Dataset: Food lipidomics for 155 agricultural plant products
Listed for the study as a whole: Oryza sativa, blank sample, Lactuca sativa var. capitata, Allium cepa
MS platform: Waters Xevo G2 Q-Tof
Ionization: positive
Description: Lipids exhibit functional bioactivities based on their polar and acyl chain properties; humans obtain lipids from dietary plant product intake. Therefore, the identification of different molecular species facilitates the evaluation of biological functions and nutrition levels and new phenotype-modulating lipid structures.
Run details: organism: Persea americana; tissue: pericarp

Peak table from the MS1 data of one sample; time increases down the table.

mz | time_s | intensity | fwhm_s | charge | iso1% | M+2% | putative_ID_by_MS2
612.5550 | 330 | 4.0e5 | 7 | 1 | 39 | 9 | DG 34:1, C37H70O5 [M+NH4]+
617.5114 | 330 | 1.5e4 | 7 | 1 | 43 | - |
595.5287 | 330 | 1.5e4 | 9 | 1 | 46 | - |
872.6356 | 330 | 4.5e3 | 11 | - | - | - |
633.4862 | 330 | 3.4e3 | 9 | 1 | 47 | - |
784.6615 | 332 | 1.2e4 | 12 | - | - | - |
577.5194 | 332 | 6.3e3 | 11 | 1 | 47 | 13 |
784.6574 | 334 | 3.3e4 | 12 | 1 | 58 | 18 |
749.6190 | 334 | 1.6e4 | 8 | 1 | 59 | 7 |
694.5888 | 334 | 6.4e3 | 8 | 1 | 27 | - |
827.6796 | 334 | 4.6e3 | 8 | 1 | 48 | - |
655.5619 | 334 | 3.2e3 | 16 | - | - | - |
638.5700 | 336 | 6.1e5 | 8 | 1 | 43 | 11 | DG 36:2, C39H72O5 [M+NH4]+
652.5515 | 336 | 8.6e4 | 11 | 1 | 65 | - | C39H70O6 [M+NH4]+
621.5435 | 336 | 1.2e4 | 6 | 1 | 53 | 10 |
339.2884 | 336 | 1.1e4 | 11 | 1 | 29 | - |
693.5740 | 336 | 5.8e3 | 13 | - | - | - |
644.5279 | 336 | 5.6e3 | 7 | - | - | - |
603.5354 | 336 | 5.1e3 | 9 | - | - | - |
666.6021 | 336 | 3.3e3 | 11 | - | - | - |
858.6984 | 338 | 1.6e4 | 8 | 1 | 50 | - | C49H95NO10 [M+H]+
893.5433 | 340 | 4.8e3 | 7 | - | - | - |
678.5647 | 341 | 1.5e5 | 6 | - | - | - | C41H76NO6+
719.5901 | 341 | 1.1e4 | 4 | - | - | - | C43H79N2O6+
720.6029 | 341 | 8.6e3 | 6 | 1 | 35 | - |
692.5837 | 341 | 3.5e3 | 7 | - | - | - |
683.5218 | 342 | 5.2e3 | 5 | 1 | 34 | - |
664.5880 | 343 | 3.1e3 | 5 | 1 | 45 | 41 |
640.6216 | 345 | 1.2e4 | 6 | 1 | 45 | - |
593.5994 | 345 | 4.6e3 | 5 | 1 | 41 | - |
854.6818 | 347 | 5.9e4 | 5 | 1 | 59 | 20 | C53H92NO7+
859.6402 | 348 | 8.2e3 | 6 | 1 | 56 | 18 |
826.6300 | 348 | 4.6e3 | 7 | 1 | 49 | 22 |
682.6319 | 349 | 5.5e3 | 4 | 1 | 37 | - |
840.6898 | 349 | 3.2e3 | 5 | 1 | 41 | - |
814.6295 | 351 | 7.5e3 | 6 | 1 | 47 | - |
628.5506 | 352 | 1.1e4 | 5 | 1 | 40 | - |
872.7151 | 353 | 1.1e4 | 5 | 1 | 65 | - | C50H97NO10 [M+H]+
894.6976 | 353 | 3.2e3 | 4 | 1 | 43 | - |
887.5628 | 354 | 6.3e3 | 8 | 1 | 65 | 19 |
842.6838 | 355 | 5.6e3 | 6 | - | - | - |
668.5807 | 356 | 3.0e3 | 10 | 1 | 47 | - |
654.5647 | 357 | 1.1e5 | 6 | 1 | 43 | 11 | C39H72O6 [M+NH4]+
695.5921 | 357 | 8.9e3 | 6 | - | - | - |
659.5221 | 357 | 4.5e3 | 6 | 1 | 45 | - |
1052.7716 | 358 | 1.7e4 | 5 | 1 | 66 | 25 |
830.6839 | 358 | 7.2e3 | 8 | 1 | 56 | - |
696.5993 | 358 | 6.8e3 | 6 | 1 | 42 | - |
654.6424 | 359 | 3.7e3 | 10 | - | - | - |
1057.7246 | 359 | 3.5e3 | 7 | 1 | 61 | 33 |
870.6988 | 359 | 3.5e3 | 11 | 1 | 59 | - |
684.6463 | 360 | 8.3e3 | 5 | 1 | 39 | 6 |
517.2959 | 360 | 1.4e4 | 7 | 1 | 36 | 87 |
640.5862 | 360 | 1.2e4 | 7 | 1 | 41 | - | DG 36:1, C39H74O5 [M+NH4]+
680.5802 | 363 | 1.9e5 | 7 | 1 | 47 | 12 |
721.6072 | 363 | 1.5e4 | 6 | - | - | - | C43H81N2O6+
685.5384 | 363 | 6.0e3 | 7 | 1 | 51 | - |
723.6223 | 363 | 4.4e3 | 7 | 1 | 24 | - |
694.5978 | 363 | 3.8e3 | 9 | - | - | - |
798.6378 | 364 | 1.2e4 | 8 | 1 | 58 | 21 |
666.5986 | 364 | 6.0e3 | 5 | - | - | - |
856.7001 | 366 | 1.2e5 | 6 | 1 | 58 | 19 | *OCC1OC(OC2CCC3(C)C(=CCC4C3CCC3(C)C(C(C)CCC(CC)C(C)C)CCC43)C2)C(O)C(O)C1O with * = one 18:2 acyl chain, C53H90O7 [M+NH4]+
828.6459 | 366 | 1.6e4 | 7 | - | - | - | PE 42:2, C47H90NO8P [M+H]+
861.6547 | 366 | 8.7e3 | 8 | 1 | 57 | 20 |
912.7096 | 367 | 6.0e3 | 8 | 1 | 60 | 26 |
657.5768 | 367 | 3.9e3 | 10 | - | - | - |
674.6068 | 369 | 5.0e3 | 8 | 1 | 47 | 12 |
818.6843 | 370 | 4.7e3 | 10 | 1 | 49 | - |
784.6514 | 372 | 5.2e3 | 16 | 1 | 31 | 9 |
747.6106 | 373 | 5.3e3 | 18 | 1 | 74 | 25 |
896.7104 | 373 | 3.0e3 | 11 | 1 | 66 | 28 |
871.5692 | 374 | 5.0e5 | 8 | 1 | 60 | 20 |
668.6539 | 374 | 1.2e4 | 8 | 1 | 42 | - |
747.6021 | 374 | 6.6e3 | 16 | 1 | 59 | 20 |
1054.7840 | 374 | 3.6e3 | 7 | 1 | 88 | - |
698.6630 | 376 | 5.5e3 | 7 | 1 | 43 | - |
832.6985 | 379 | 9.8e4 | 8 | 1 | 56 | 16 | Sitoindoside I, C51H90O7 [M+NH4]+
782.6418 | 379 | 2.4e4 | 17 | 1 | 58 | - |
837.6521 | 379 | 9.0e3 | 8 | 1 | 46 | 16 |
419.3119 | 379 | 4.3e3 | 12 | - | - | - |
910.7457 | 379 | 2.8e3 | 12 | - | - | - |
842.6628 | 380 | 3.6e3 | 6 | - | - | - |
858.7136 | 385 | 2.3e4 | 7 | 1 | 58 | 21 | C53H96NO7+
863.6703 | 385 | 4.0e3 | 7 | - | - | - |
620.5803 | 385 | 3.5e3 | 6 | 1 | 42 | - |
1030.7882 | 387 | 4.8e3 | 7 | 1 | 74 | 29 |
682.5962 | 388 | 3.8e3 | 5 | - | - | - |
682.6663 | 390 | 4.1e3 | 5 | - | - | - |
648.6079 | 391 | 3.3e3 | 5 | - | - | - |
782.6432 | 391 | 1.0e4 | 5 | - | - | - |
783.6467 | 393 | 5.4e3 | 5 | - | - | - |
1056.8063 | 393 | 4.5e3 | 6 | 1 | 60 | 25 |
908.7363 | 393 | 3.5e3 | 7 | 1 | 75 | - |
878.7424 | 395 | 3.8e3 | 7 | - | - | - |
702.6386 | 398 | 5.5e3 | 5 | 1 | 56 | 17 |
904.7611 | 399 | 6.2e3 | 10 | 1 | 65 | - |
782.6436 | 400 | 6.4e3 | 5 | - | - | - |
783.6465 | 401 | 3.4e3 | 5 | - | - | - |
694.6328 | 401 | 6.8e3 | 5 | 1 | 49 | - |
862.7468 | 402 | 3.9e3 | 8 | - | - | - |
905.7698 | 404 | 2.8e3 | 5 | - | - | - |
931.7897 | 406 | 3.0e3 | 5 | 1 | 44 | - |
910.7417 | 406 | 3.2e3 | 4 | - | - | - |
930.7769 | 407 | 4.7e3 | 5 | - | - | - |
860.7323 | 407 | 3.9e3 | 8 | - | - | - |
888.7644 | 408 | 6.5e3 | 11 | - | - | - |
910.7493 | 410 | 5.6e3 | 6 | - | - | - |
936.8202 | 410 | 3.2e3 | 4 | 1 | 60 | 31 |
891.7907 | 410 | 2.8e3 | 2 | 1 | 34 | 11 |
572.5391 | 410 | 6.2e3 | 4 | 1 | 36 | - |
889.7678 | 410 | 3.7e3 | 11 | - | - | - |
911.7497 | 411 | 3.5e3 | 7 | - | - | - |
881.7618 | 411 | 2.9e3 | 7 | 1 | 30 | - |
880.7590 | 412 | 4.1e3 | 11 | - | - | - |
914.7794 | 413 | 4.2e3 | 9 | - | - | - |
720.6490 | 414 | 3.1e3 | 5 | 1 | 49 | - |
709.6563 | 416 | 3.3e3 | 3 | - | - | - |
708.6511 | 417 | 5.9e3 | 5 | - | - | - |
716.6691 | 417 | 5.8e3 | 5 | 1 | 67 | - |
886.7419 | 419 | 4.6e3 | 5 | - | - | - |
866.7796 | 419 | 3.2e3 | 7 | - | - | - |
906.7767 | 420 | 1.0e4 | 10 | 1 | 66 | 29 |
912.7577 | 420 | 3.0e3 | 5 | - | - | - |
862.7481 | 420 | 3.1e3 | 2 | - | - | - |
893.8014 | 421 | 3.9e3 | 6 | - | - | - |
886.7512 | 422 | 3.6e3 | 6 | - | - | - |
864.6338 | 422 | 7.3e3 | 5 | 1 | 64 | 29 |
932.7943 | 423 | 7.1e3 | 8 | 1 | 65 | - |
864.7634 | 425 | 4.1e3 | 10 | 1 | 53 | - |
890.7803 | 426 | 1.0e4 | 18 | - | - | - |
912.7643 | 426 | 4.9e3 | 8 | - | - | - |
863.7538 | 426 | 3.8e3 | 9 | - | - | - |
862.7495 | 427 | 6.2e3 | 10 | - | - | - |
913.7701 | 427 | 3.5e3 | 5 | - | - | - |
916.7965 | 428 | 8.9e3 | 8 | - | - | - |
891.7847 | 428 | 5.8e3 | 11 | - | - | - |
917.7995 | 429 | 5.0e3 | 9 | - | - | - |
722.6656 | 430 | 1.2e4 | 5 | 1 | 46 | - | DG 42:2, C45H84O5 [M+NH4]+
766.6499 | 432 | 1.1e4 | 5 | 1 | 58 | - |
855.5203 | 433 | 4.5e3 | 5 | - | - | - |
908.7920 | 434 | 1.0e4 | 6 | - | - | - |
888.7641 | 435 | 7.2e3 | 10 | 1 | 61 | - |
909.7940 | 435 | 5.4e3 | 7 | 1 | 40 | 8 |
892.7971 | 435 | 8.6e3 | 12 | 1 | 62 | 21 |
893.7974 | 435 | 5.3e3 | 10 | 1 | 34 | - |
812.6515 | 436 | 4.6e3 | 4 | - | - | - |
934.8058 | 436 | 7.3e3 | 6 | 1 | 57 | 25 |
859.5354 | 438 | 8.6e3 | 7 | 1 | 49 | 15 |
768.6655 | 439 | 2.7e4 | 5 | 1 | 58 | 18 |
857.5320 | 439 | 7.9e3 | 8 | - | - | - |
888.7695 | 439 | 4.6e3 | 6 | - | - | - |
890.7257 | 440 | 3.1e4 | 5 | 1 | 66 | 11 |
750.6310 | 440 | 3.8e3 | 7 | 1 | 71 | 28 |
918.8098 | 441 | 6.5e3 | 12 | 1 | 53 | - |
764.6727 | 444 | 3.3e3 | 8 | 1 | 50 | - |
576.5681 | 444 | 2.8e3 | 5 | 1 | 46 | - |
914.7778 | 444 | 3.8e3 | 15 | 1 | 58 | - |
864.7640 | 448 | 6.7e3 | 7 | 1 | 50 | - |
790.6877 | 448 | 3.2e3 | 3 | 1 | 57 | 19 |
790.6951 | 448 | 3.5e3 | 5 | 1 | 52 | - |
724.6809 | 448 | 2.9e3 | 5 | - | - | - |
866.7226 | 450 | 1.6e4 | 5 | 1 | 56 | 19 | TG 52:7, C55H92O6 [M+NH4]+
916.7921 | 450 | 5.1e3 | 18 | 1 | 57 | - |
890.7792 | 451 | 1.3e4 | 10 | 1 | 61 | - | C55H104NO7+
616.5638 | 452 | 7.1e3 | 5 | 1 | 39 | 11 |
897.6957 | 454 | 5.8e3 | 6 | 1 | 59 | 24 |
816.7064 | 455 | 3.2e3 | 14 | - | - | - |
892.7369 | 456 | 9.5e4 | 6 | 1 | 60 | 22 | TG 54:8, C57H94O6 [M+NH4]+
934.7732 | 456 | 6.3e3 | 6 | 1 | 42 | - |
933.7672 | 456 | 6.2e3 | 5 | - | - | - |
784.7310 | 457 | 2.2e4 | 6 | 1 | 61 | 19 |
897.6879 | 457 | 5.8e3 | 6 | 1 | 58 | 24 |
875.6041 | 457 | 3.7e3 | 6 | - | - | - |
854.7105 | 458 | 3.0e3 | 6 | 1 | 84 | - |
854.7250 | 459 | 4.6e3 | 7 | 1 | 54 | 55 |
842.7207 | 460 | 5.7e4 | 6 | 1 | 60 | 18 | TG 50:5, C53H92O6 [M+NH4]+
883.7478 | 460 | 4.5e3 | 7 | - | - | - |
884.7582 | 461 | 4.2e3 | 8 | 1 | 42 | 11 |
847.6796 | 461 | 4.2e3 | 5 | 1 | 68 | - |
890.7599 | 461 | 3.5e3 | 6 | - | - | - |
1008.8342 | 462 | 4.7e3 | 14 | - | - | - |
766.6898 | 464 | 4.3e3 | 8 | 1 | 58 | - |
630.5809 | 465 | 7.6e3 | 6 | - | - | - |
1009.8398 | 465 | 3.7e3 | 14 | - | - | - |
868.7377 | 466 | 1.1e5 | 7 | 1 | 59 | 19 | TG 52:6, C55H94O6 [M+NH4]+
910.7736 | 466 | 7.9e3 | 6 | 1 | 49 | - |
909.7650 | 466 | 7.7e3 | 9 | - | - | - |
873.6933 | 466 | 6.7e3 | 6 | 1 | 55 | 12 |
792.7052 | 467 | 7.7e3 | 8 | 1 | 64 | - |
536.4367 | 469 | 1.2e4 | 19 | 1 | 50 | - |
830.7204 | 469 | 8.2e3 | 8 | 1 | 58 | - |
818.7222 | 470 | 1.2e5 | 6 | 1 | 56 | 16 |
859.7471 | 470 | 9.2e3 | 6 | 1 | 86 | - |
823.6780 | 470 | 6.0e3 | 6 | 1 | 55 | - |
782.7131 | 470 | 4.8e3 | 10 | 1 | 62 | - |
894.7536 | 471 | 1.7e5 | 8 | 1 | 62 | 21 |
935.7833 | 471 | 9.8e3 | 8 | - | - | - |
892.7966 | 471 | 7.9e3 | 9 | 1 | 54 | - |
899.7112 | 471 | 7.3e3 | 5 | 1 | 59 | - |
937.7933 | 471 | 4.4e3 | 8 | - | - | - |
